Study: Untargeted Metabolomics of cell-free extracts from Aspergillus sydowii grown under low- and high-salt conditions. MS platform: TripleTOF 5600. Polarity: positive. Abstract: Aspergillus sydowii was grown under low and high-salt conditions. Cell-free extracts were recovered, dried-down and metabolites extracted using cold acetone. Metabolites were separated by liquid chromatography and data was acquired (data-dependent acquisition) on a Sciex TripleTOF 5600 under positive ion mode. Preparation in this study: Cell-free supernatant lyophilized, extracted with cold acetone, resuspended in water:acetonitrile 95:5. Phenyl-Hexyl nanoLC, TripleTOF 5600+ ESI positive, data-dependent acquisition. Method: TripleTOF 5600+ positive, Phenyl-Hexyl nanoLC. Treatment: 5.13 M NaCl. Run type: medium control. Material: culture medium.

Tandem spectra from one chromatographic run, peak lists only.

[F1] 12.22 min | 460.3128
415.251 (100), 460.312 (78), 133.084 (29), 177.112 (17), 327.202 (10), 89.058 (9), 371.233 (9), 221.131 (5), 442.186 (5), 265.168 (4), 216.124 (4), 239.150 (3)

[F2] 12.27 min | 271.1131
271.114 (100), 202.109 (10), 229.090 (9), 183.048 (8), 229.215 (7), 123.116 (5), 143.093 (3), 245.150 (2), 193.140 (2), 201.059 (2), 253.050 (2), 227.140 (2), 145.051 (2), 243.150 (2), 203.113 (2), 253.105 (2), 225.060 (2), 197.031 (2)

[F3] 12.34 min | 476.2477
476.246 (100), 262.128 (33), 216.123 (12), 244.116 (10), 458.249 (4), 123.115 (3), 288.145 (3), 211.148 (2), 204.088 (1), 202.108 (1), 298.205 (1), 388.124 (1), 344.224 (1), 187.052 (1), 159.062 (1), 212.144 (1), 194.147 (1)

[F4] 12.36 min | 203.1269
185.116 (100), 139.073 (38), 168.072 (21), 157.032 (14), 157.088 (14), 186.082 (13), 111.079 (7), 157.120 (6), 140.080 (5), 157.071 (5), 83.087 (3), 129.090 (2), 69.073 (2), 186.903 (2)

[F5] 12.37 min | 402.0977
384.084 (100), 356.097 (24), 202.105 (10), 283.076 (10), 312.096 (9), 310.093 (5), 340.095 (5), 253.993 (4), 310.069 (4), 356.120 (3), 266.058 (3), 228.015 (3), 384.135 (3), 338.091 (3), 356.049 (3), 311.075 (2), 310.050 (2), 300.026 (2)

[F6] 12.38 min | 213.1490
213.149 (100), 167.070 (93), 195.100 (29), 139.075 (6), 185.169 (4), 195.030 (3)

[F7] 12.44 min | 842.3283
448.129 (100), 300.074 (37), 466.132 (30), 466.151 (15), 255.999 (12), 422.075 (11), 282.069 (8), 422.058 (7), 404.139 (7), 614.194 (6), 632.188 (4), 392.131 (4), 360.140 (3), 318.086 (3), 224.997 (3), 632.212 (2), 225.993 (2), 194.007 (2)

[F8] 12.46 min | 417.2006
207.062 (100), 202.107 (88), 203.110 (67), 217.125 (42), 216.120 (40), 399.175 (10), 123.116 (9), 124.121 (9), 285.184 (7), 284.693 (5), 159.064 (5), 299.201 (5), 145.053 (4), 265.057 (4), 189.046 (4), 162.077 (4), 355.068 (4), 284.187 (3)

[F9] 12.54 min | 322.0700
234.014 (100), 215.152 (81), 188.986 (63), 188.012 (57), 202.107 (37), 246.132 (28), 158.972 (26), 304.093 (26), 302.192 (26), 276.083 (24), 160.950 (24), 262.007 (24), 302.206 (23), 143.092 (21), 245.147 (17), 260.148 (16), 188.997 (15), 285.194 (14)

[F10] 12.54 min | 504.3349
504.339 (100), 459.265 (78), 89.062 (19), 459.306 (16), 133.088 (15), 177.113 (10), 202.095 (8), 202.109 (8), 239.146 (6), 221.123 (3)

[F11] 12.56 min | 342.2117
325.193 (100), 87.044 (69), 325.174 (40), 219.118 (17), 190.142 (12), 145.047 (10), 227.132 (9), 202.113 (9), 177.115 (8), 202.100 (6), 143.091 (5)

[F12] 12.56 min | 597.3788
216.124 (100), 499.298 (61), 182.152 (40), 285.187 (16), 199.876 (12), 348.731 (12), 313.111 (11), 313.161 (11), 357.084 (8), 325.722 (8), 383.246 (6), 123.122 (5), 359.077 (4), 307.108 (4)

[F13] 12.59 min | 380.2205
380.217 (100), 273.158 (67), 202.104 (32), 250.153 (28), 221.129 (25), 262.127 (24), 216.132 (18), 244.117 (16), 143.094 (14), 245.897 (13), 143.941 (12), 259.998 (8), 187.140 (8), 184.131 (8), 324.211 (7), 362.179 (7), 286.160 (7), 123.120 (7)

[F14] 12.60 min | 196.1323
196.130 (100), 178.122 (20), 122.061 (16), 178.078 (8), 154.965 (7), 154.979 (5), 150.066 (4), 178.041 (3), 113.935 (3), 173.021 (2), 134.066 (1), 126.973 (1), 179.075 (1), 149.055 (1)

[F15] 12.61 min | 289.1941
202.106 (100), 123.119 (42), 143.095 (31), 216.121 (29), 245.148 (25), 184.133 (22), 227.144 (19), 284.185 (18), 250.154 (18), 145.050 (18), 243.145 (17), 203.112 (14), 218.155 (12), 81.070 (12), 285.183 (12), 284.689 (12), 102.092 (9), 159.060 (8)

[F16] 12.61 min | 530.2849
513.247 (100), 513.267 (52), 530.277 (42), 363.165 (25), 177.121 (18), 155.063 (17), 495.243 (17), 89.060 (17), 495.255 (15), 259.112 (15), 307.124 (13), 261.147 (12), 133.087 (12), 103.042 (11), 305.140 (11), 298.198 (11), 257.132 (10), 111.047 (10)

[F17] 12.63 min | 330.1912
284.192 (100), 202.113 (80), 165.078 (76), 202.099 (52), 312.177 (47), 285.125 (45), 283.995 (44), 284.066 (44), 165.897 (42), 245.149 (41), 239.968 (41), 237.918 (41), 81.073 (39), 284.089 (33), 129.057 (30), 205.119 (28), 204.101 (28), 195.950 (28)

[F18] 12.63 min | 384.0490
202.108 (100), 123.115 (56), 169.963 (54), 338.042 (43), 143.093 (40), 233.996 (39), 263.992 (39), 284.685 (35), 216.127 (34), 324.236 (27), 228.136 (27), 302.194 (26), 159.942 (26), 284.177 (26), 260.016 (24), 184.132 (24), 199.980 (24), 203.105 (24)

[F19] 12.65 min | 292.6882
216.122 (100), 202.108 (95), 123.115 (72), 185.142 (68), 217.122 (57), 286.197 (53), 168.142 (48), 185.123 (45), 203.105 (42), 245.155 (41), 227.140 (36), 169.140 (34), 286.163 (28), 124.121 (23), 235.019 (21), 159.065 (21), 245.135 (18), 69.070 (18)

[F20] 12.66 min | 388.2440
202.109 (100), 355.078 (69), 216.123 (47), 284.187 (41), 250.150 (31), 143.094 (28), 334.716 (28), 123.118 (26), 228.134 (25), 285.179 (24), 324.211 (23), 338.214 (20), 145.048 (20), 371.097 (20), 243.143 (19), 203.116 (19), 337.971 (18), 284.693 (16)

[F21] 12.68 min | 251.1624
139.039 (100), 233.140 (65), 163.076 (50), 149.022 (45), 121.026 (39), 177.053 (31), 233.125 (26), 209.077 (21), 205.099 (12), 187.095 (11), 205.031 (10), 71.086 (10), 205.042 (9), 163.097 (9), 157.101 (9), 205.059 (8), 159.005 (8), 205.007 (8)

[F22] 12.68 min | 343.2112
216.122 (100), 202.106 (82), 271.841 (64), 246.128 (55), 123.118 (53), 343.210 (52), 189.075 (48), 265.159 (46), 143.096 (36), 299.189 (31), 281.051 (30), 247.130 (23), 272.175 (22), 250.162 (22), 101.024 (21), 243.145 (18), 246.146 (18), 243.165 (14)

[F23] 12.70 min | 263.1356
139.041 (100), 152.067 (29), 235.103 (29), 217.097 (21), 121.027 (15), 85.064 (13), 182.192 (13), 95.088 (5)

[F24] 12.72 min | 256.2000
211.136 (100), 202.118 (26), 211.152 (19), 186.139 (15), 238.137 (11), 214.080 (11), 196.055 (5)

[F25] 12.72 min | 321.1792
233.122 (100), 214.142 (27), 275.108 (12), 250.151 (10), 202.106 (9), 216.124 (9), 280.127 (9), 144.102 (6), 123.118 (6), 275.165 (6), 293.143 (3), 263.161 (3), 143.094 (3), 275.124 (2), 162.028 (2)

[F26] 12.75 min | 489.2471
279.119 (100), 489.253 (83), 297.129 (17), 443.238 (12), 461.262 (9), 443.257 (6), 235.131 (5), 251.128 (3), 261.098 (2), 471.264 (2)

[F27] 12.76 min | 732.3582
312.082 (100), 522.221 (92), 476.196 (79), 311.068 (74), 173.092 (53), 475.196 (47), 594.313 (25), 494.210 (15), 644.301 (14), 174.095 (13), 551.271 (13), 396.159 (12), 576.264 (11), 249.087 (11), 330.101 (10), 475.217 (9), 652.295 (8), 521.213 (7)

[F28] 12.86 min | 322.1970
202.106 (100), 188.984 (75), 234.018 (74), 123.117 (34), 188.013 (32), 260.111 (31), 143.093 (29), 158.975 (24), 245.153 (22), 160.988 (21), 272.150 (18), 218.997 (16), 190.028 (15), 216.123 (15), 284.182 (13), 145.049 (13), 175.976 (13), 203.106 (11)

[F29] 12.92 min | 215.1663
198.147 (100), 127.112 (81), 157.035 (41), 180.133 (18), 129.005 (14), 109.102 (12), 197.132 (10), 153.130 (7), 173.030 (7), 156.006 (7), 197.158 (5), 197.032 (5), 197.110 (5), 186.063 (5), 155.066 (4), 142.003 (4), 197.083 (4), 139.116 (4)

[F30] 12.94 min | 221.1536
221.150 (100), 193.155 (50), 165.088 (31), 175.147 (30), 206.158 (15), 137.098 (11), 57.072 (9), 153.089 (9), 163.112 (9), 151.064 (7), 111.078 (7), 161.093 (7), 123.115 (5), 109.100 (5), 175.090 (5), 151.078 (5), 173.109 (4), 203.177 (4)

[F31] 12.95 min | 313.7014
202.105 (100), 216.121 (54), 123.115 (38), 143.092 (35), 250.153 (30), 245.146 (22), 145.048 (18), 243.146 (15), 284.184 (13), 227.138 (12), 159.064 (12), 184.131 (12), 203.108 (12), 81.070 (9), 285.183 (8), 217.124 (8), 190.124 (6), 228.122 (6)

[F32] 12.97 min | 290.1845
245.120 (100), 202.099 (29), 148.095 (23), 245.149 (20), 123.112 (7), 83.054 (6), 272.142 (5), 257.165 (5)

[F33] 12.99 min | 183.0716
183.075 (100), 155.068 (19), 141.958 (18), 155.047 (14), 123.044 (10), 127.015 (7), 105.035 (5), 97.970 (4), 137.962 (3), 137.058 (3), 165.087 (3), 80.994 (3), 109.023 (3), 140.047 (2), 98.984 (2), 95.051 (2), 127.032 (2), 137.020 (2)

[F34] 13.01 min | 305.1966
202.107 (100), 216.126 (51), 123.116 (41), 143.095 (34), 284.189 (28), 145.053 (27), 250.154 (25), 227.135 (22), 243.147 (20), 245.150 (18), 285.186 (18), 228.125 (17), 184.131 (16), 159.066 (15), 81.070 (12), 209.135 (12), 230.125 (11), 190.124 (10)

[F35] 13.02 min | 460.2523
460.254 (100), 360.164 (48), 320.132 (12), 159.064 (5), 184.167 (1), 404.184 (1)

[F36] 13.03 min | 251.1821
251.180 (100), 139.040 (31), 142.121 (21), 149.026 (20), 201.138 (18), 233.097 (17), 233.137 (14), 205.060 (13), 209.080 (12), 121.031 (10), 205.091 (10), 209.054 (7), 233.152 (7), 59.054 (6), 163.110 (6), 233.170 (5), 142.135 (4), 75.031 (4)

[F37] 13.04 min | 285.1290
267.111 (100), 285.126 (77), 147.064 (17), 165.077 (15), 202.103 (12), 223.090 (7), 129.054 (7), 123.118 (5), 121.066 (4), 143.092 (4), 197.045 (3), 69.034 (3), 227.159 (3), 216.128 (3), 211.080 (3), 197.055 (3), 249.105 (2)

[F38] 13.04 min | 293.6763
202.111 (100), 158.976 (80), 188.015 (51), 89.060 (49), 203.114 (45), 133.087 (42), 206.033 (40), 245.140 (40), 285.171 (38), 276.168 (35), 216.125 (33), 243.160 (27), 143.097 (27), 144.077 (25), 248.075 (22), 123.113 (21), 145.047 (21), 81.073 (20)

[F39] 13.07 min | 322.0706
202.108 (100), 234.017 (70), 188.985 (56), 216.124 (47), 123.115 (36), 188.014 (33), 143.093 (29), 245.150 (28), 145.050 (25), 158.972 (24), 250.154 (18), 284.185 (17), 227.138 (17), 190.025 (15), 160.988 (15), 243.147 (14), 246.131 (13), 302.206 (12)

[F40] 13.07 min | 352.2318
188.074 (100), 334.214 (91), 202.107 (86), 120.081 (60), 222.001 (49), 216.122 (49), 221.990 (46), 205.096 (42), 123.114 (35), 184.136 (30), 302.199 (29), 289.801 (25), 284.684 (25), 143.093 (22), 131.065 (17), 149.103 (13), 327.236 (13), 73.030 (13)

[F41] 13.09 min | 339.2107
202.109 (100), 339.209 (54), 143.092 (47), 304.841 (36), 216.124 (34), 123.116 (33), 321.173 (28), 184.131 (22), 243.154 (21), 190.124 (20), 285.174 (20), 145.050 (19), 324.193 (18), 324.214 (18), 245.145 (16), 284.194 (15), 246.123 (14), 102.094 (13)

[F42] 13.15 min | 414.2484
414.246 (100), 200.128 (38), 216.123 (14), 315.078 (2), 123.115 (2), 332.134 (2), 160.098 (2), 226.146 (2), 221.128 (1), 282.209 (1), 99.050 (1), 396.122 (1), 123.125 (1), 255.154 (1), 213.156 (1), 267.069 (1)

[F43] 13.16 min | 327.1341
201.101 (100), 281.133 (93), 258.080 (88), 184.132 (44), 202.103 (33), 251.002 (24), 239.164 (19), 145.054 (17), 281.048 (16), 228.136 (14), 123.116 (14), 98.986 (13), 230.083 (11), 174.988 (10), 266.999 (9), 216.055 (8), 202.089 (8), 216.068 (5)

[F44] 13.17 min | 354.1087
313.084 (100), 269.092 (23), 285.091 (7), 202.105 (7), 195.148 (7), 331.095 (5), 223.145 (5), 319.180 (4), 167.153 (4), 123.117 (4), 227.134 (4), 146.046 (4), 184.130 (3), 336.209 (3), 267.078 (3), 187.065 (3), 245.136 (2), 285.179 (2)

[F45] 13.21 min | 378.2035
378.204 (100), 120.058 (21), 159.066 (11), 360.194 (4), 247.147 (4), 185.167 (3), 332.121 (3), 219.156 (3), 213.154 (3), 143.093 (1), 202.141 (1), 332.128 (1), 185.156 (1), 213.175 (1), 84.081 (1)

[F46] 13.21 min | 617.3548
581.376 (100), 617.355 (29), 367.256 (11), 216.124 (7), 166.158 (5), 403.226 (2)

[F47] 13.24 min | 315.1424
133.064 (100), 297.128 (26), 202.107 (14), 165.075 (9), 223.062 (9), 129.056 (7), 293.140 (6), 279.122 (6), 123.117 (6), 147.064 (5), 151.072 (4), 143.094 (4), 267.067 (4), 245.147 (4), 213.160 (3), 297.069 (3), 227.136 (3), 207.032 (3)

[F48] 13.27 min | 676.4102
676.401 (100), 631.362 (71), 133.085 (22), 239.160 (12), 177.113 (10), 331.177 (9), 587.332 (9), 155.071 (8), 173.080 (7), 99.045 (6), 287.148 (6), 631.307 (6), 393.194 (5), 199.101 (5), 543.274 (5), 305.148 (5), 464.167 (4), 287.167 (4)

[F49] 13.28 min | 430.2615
286.200 (100), 413.241 (93), 202.106 (51), 430.262 (50), 87.046 (50), 342.035 (33), 327.178 (24), 133.082 (22), 123.114 (22), 412.187 (19), 338.048 (15), 284.137 (14), 371.230 (14), 177.112 (13), 327.223 (11), 426.781 (10), 367.265 (9), 219.123 (9)

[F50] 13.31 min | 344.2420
344.240 (100), 202.107 (23), 245.147 (16), 143.093 (15), 123.116 (14), 326.098 (12), 286.198 (10), 184.138 (9), 102.090 (8), 324.228 (8), 284.187 (8), 216.124 (6), 227.147 (6), 203.106 (5), 298.201 (5), 84.083 (5), 130.119 (4), 282.062 (4)

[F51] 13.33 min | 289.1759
244.116 (100), 202.105 (20), 212.091 (16), 265.096 (14), 196.090 (12), 184.099 (11), 227.144 (11), 143.103 (9), 173.012 (8), 145.048 (7), 207.100 (7), 205.807 (5), 89.060 (5), 123.113 (5), 190.124 (5), 243.056 (4), 201.091 (4), 261.033 (3)

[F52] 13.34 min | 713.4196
713.422 (100), 216.123 (27), 499.299 (26), 298.203 (22), 285.184 (3), 159.067 (1), 581.376 (1), 459.282 (1), 525.319 (1), 202.110 (1), 242.138 (1), 581.406 (1), 311.205 (1), 123.115 (1), 324.209 (1)

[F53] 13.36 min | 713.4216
713.423 (100), 216.122 (24), 499.302 (23), 298.200 (21), 285.182 (3), 242.140 (2), 166.160 (2), 202.109 (1), 123.115 (1), 324.223 (1), 581.374 (1), 159.062 (1), 367.263 (1), 459.271 (1), 581.409 (1), 416.234 (1), 538.317 (1), 184.100 (1)

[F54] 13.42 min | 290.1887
188.127 (100), 245.130 (47), 188.161 (31), 202.108 (27), 230.170 (11), 245.147 (10), 145.046 (9), 143.096 (4)

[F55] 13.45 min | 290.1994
245.128 (100), 188.128 (65), 188.162 (14), 202.107 (10), 230.176 (9), 254.175 (8), 272.186 (7), 128.105 (6), 120.082 (6), 243.149 (4), 152.104 (4), 123.112 (4), 143.097 (3), 86.096 (3), 198.120 (3), 190.989 (3), 172.115 (3), 145.047 (3)

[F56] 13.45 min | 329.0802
283.075 (100), 329.080 (54), 202.111 (9), 311.155 (9), 301.079 (8), 229.214 (4), 133.082 (4), 284.182 (4), 271.255 (4), 284.686 (3), 143.097 (3), 174.993 (3), 243.147 (3), 203.089 (3), 241.131 (3), 177.113 (3), 98.983 (2), 170.152 (2)

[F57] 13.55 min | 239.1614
239.160 (100), 151.036 (18), 193.042 (15), 197.078 (9), 221.082 (7), 165.011 (7), 194.941 (7), 221.124 (6), 221.155 (6), 193.051 (5), 181.062 (4), 211.105 (4), 123.002 (4), 151.113 (2), 183.104 (2), 221.142 (2), 215.940 (2), 197.150 (2)

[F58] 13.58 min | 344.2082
344.206 (100), 299.154 (49), 165.076 (43), 135.078 (28), 202.117 (25), 202.102 (25), 303.063 (23), 285.172 (22), 143.094 (22), 123.116 (18), 245.027 (16), 284.183 (16), 227.137 (15), 327.077 (10), 209.037 (10), 324.215 (9), 203.107 (9), 269.122 (9)

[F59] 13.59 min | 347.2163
347.212 (100), 202.107 (62), 302.192 (52), 123.116 (38), 189.133 (34), 301.061 (32), 293.195 (32), 193.144 (31), 143.092 (30), 301.121 (27), 165.118 (20), 227.057 (19), 314.706 (18), 184.138 (17), 329.260 (15), 325.219 (15), 300.167 (14), 223.819 (14)

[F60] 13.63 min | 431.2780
216.123 (100), 217.126 (96), 413.122 (52), 243.032 (21), 225.021 (7), 159.064 (7), 123.117 (6), 299.204 (5), 124.120 (5), 243.143 (4), 176.091 (3), 371.110 (3), 160.068 (3), 242.139 (3), 395.109 (2), 177.094 (2)

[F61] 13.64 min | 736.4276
719.393 (100), 89.060 (75), 133.085 (57), 177.113 (55), 719.449 (43), 243.131 (43), 349.190 (42), 261.123 (41), 87.047 (27), 155.071 (21), 131.073 (19), 548.180 (17), 305.163 (17), 173.085 (15), 375.182 (14), 349.174 (14), 175.092 (13), 111.043 (13)

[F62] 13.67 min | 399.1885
399.186 (100), 381.174 (35), 211.089 (23), 193.067 (1), 229.095 (1), 293.159 (1)

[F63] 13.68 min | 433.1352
433.131 (100), 415.124 (58), 245.032 (35), 227.018 (10), 396.963 (9), 156.978 (5), 415.090 (5), 263.040 (4), 244.035 (4), 217.126 (3), 197.128 (3), 158.998 (2), 245.067 (2), 245.135 (2), 413.803 (1), 413.129 (1), 158.986 (1), 225.022 (1)

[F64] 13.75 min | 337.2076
202.108 (100), 227.134 (57), 245.143 (44), 123.120 (36), 216.120 (32), 243.166 (20), 143.092 (19), 190.125 (17), 281.061 (14), 273.081 (14), 246.145 (13), 304.188 (11), 103.073 (10), 130.076 (10), 228.143 (9), 124.124 (9), 177.127 (8), 167.027 (8)

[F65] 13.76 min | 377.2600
377.263 (100), 193.137 (41), 345.238 (33), 202.107 (30), 123.116 (18), 124.119 (17), 324.211 (15), 245.153 (13), 370.256 (13), 236.093 (10), 251.159 (8), 207.093 (7), 307.134 (6), 302.199 (6), 171.111 (4), 346.130 (3), 331.066 (3), 250.165 (3)

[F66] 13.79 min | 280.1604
149.023 (100), 150.025 (94), 234.023 (55), 188.983 (41), 206.094 (25), 188.009 (23), 160.990 (18), 262.177 (17), 158.971 (14), 192.012 (14), 149.093 (12), 263.129 (10), 146.973 (9), 202.106 (8), 232.111 (7), 234.158 (7), 165.092 (7), 190.023 (7)

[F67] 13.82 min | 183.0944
141.958 (100), 155.048 (80), 127.016 (35), 98.984 (29), 105.033 (28), 97.969 (20), 137.964 (18), 137.056 (17), 80.994 (16), 165.090 (9), 109.025 (8), 127.033 (8), 138.970 (8), 137.020 (8), 141.934 (8), 126.961 (8), 109.104 (6), 159.973 (5)

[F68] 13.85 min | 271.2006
271.198 (100), 253.096 (11), 70.067 (11), 169.129 (8), 174.153 (5), 183.050 (4), 229.227 (4), 197.125 (4), 229.109 (3), 131.109 (3), 229.086 (2), 183.037 (2), 169.082 (2), 253.160 (2), 229.213 (2), 239.062 (2), 213.079 (2), 165.093 (2)

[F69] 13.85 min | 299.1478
283.049 (100), 135.081 (97), 165.075 (65), 147.064 (52), 129.055 (48), 154.070 (29), 69.035 (18), 257.247 (18), 140.069 (18), 253.114 (17), 281.050 (15), 107.086 (14), 111.042 (13), 254.101 (12), 186.998 (9), 211.072 (8), 168.068 (8), 243.066 (7)

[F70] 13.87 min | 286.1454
286.143 (100), 131.067 (18), 130.065 (17), 132.075 (10), 172.063 (4), 226.056 (4), 245.030 (4), 149.104 (4), 241.134 (3), 268.172 (3), 156.085 (3), 240.943 (3), 170.055 (3), 123.117 (2), 171.058 (2), 134.089 (2), 133.083 (2), 202.110 (2)

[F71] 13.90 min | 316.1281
316.128 (100), 154.073 (65), 298.120 (46), 195.076 (13), 179.078 (10), 299.123 (9), 282.129 (9), 270.117 (7), 162.053 (7), 174.054 (6), 134.066 (6), 153.063 (5), 175.079 (4), 136.080 (4), 299.151 (4), 272.131 (4), 270.126 (4), 228.193 (3)

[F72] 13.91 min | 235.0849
235.087 (100), 217.197 (6), 207.093 (3), 217.149 (2), 189.997 (1), 146.995 (1), 179.111 (1), 206.080 (1), 189.986 (1), 123.046 (1), 189.047 (1)

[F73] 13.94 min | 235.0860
235.087 (100), 217.200 (9), 188.984 (5), 207.094 (4), 175.149 (3), 189.985 (2), 179.102 (2), 191.176 (2), 206.080 (1), 146.987 (1), 206.090 (1), 176.982 (1), 153.127 (1), 147.120 (1), 123.044 (1), 217.044 (1), 177.070 (1), 161.131 (1)

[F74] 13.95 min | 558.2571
303.201 (100), 558.258 (83), 228.169 (58), 328.195 (43), 329.187 (40), 445.175 (31), 86.098 (30), 215.115 (23), 216.095 (20), 190.120 (19), 408.157 (15), 445.193 (13), 285.187 (12), 333.122 (12), 483.247 (12), 213.060 (11), 254.145 (9), 199.071 (9)
